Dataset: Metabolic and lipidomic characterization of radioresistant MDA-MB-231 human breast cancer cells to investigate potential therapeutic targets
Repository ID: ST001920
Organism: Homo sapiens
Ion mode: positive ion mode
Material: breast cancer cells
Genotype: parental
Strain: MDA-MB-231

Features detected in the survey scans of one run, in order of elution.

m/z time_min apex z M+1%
533.3 1.41 1.5e4 - -
782.6 1.41 2.7e4 - -
684.0 1.41 1.8e4 - -
504.7 1.41 1.5e4 - -
762.0 1.41 2.5e4 - -
1026.4 1.41 2.0e4 - -
707.4 1.41 1.8e4 - -
775.6 1.41 1.8e4 - -
1016.4 1.41 1.5e4 - -
688.0 1.41 1.5e4 - -
611.7 1.42 3.1e4 - -
614.6 1.42 1.9e4 - -
843.4 1.42 1.5e4 - -
641.2 1.42 2.2e4 - -
579.8 1.42 2.1e4 - -
1082.5 1.42 1.9e4 - -
590.5 1.42 1.8e4 - -
798.0 1.42 1.7e4 - -
1103.8 1.42 1.5e4 - -
808.6 1.42 2.4e4 - -
612.2 1.42 2.1e4 - -
836.3 1.42 2.0e4 - -
810.6 1.42 2.0e4 - -
823.9 1.42 1.8e4 - -
692.4 1.42 1.6e4 - -
735.5 1.42 1.8e4 - -
780.5 1.42 1.7e4 - -
831.3 1.42 1.6e4 - -
641.5 1.42 1.6e4 - -
785.8 1.43 2.7e4 - -
579.2 1.43 2.3e4 - -
591.0 1.43 2.3e4 - -
508.6 1.43 2.2e4 - -
814.3 1.43 1.9e4 - -
730.5 1.43 1.7e4 - -
792.4 1.43 1.7e4 - -
716.6 1.43 1.5e4 - -
1084.1 1.43 1.5e4 - -
733.5 1.43 3.0e4 1 58
590.9 1.43 2.1e4 - -
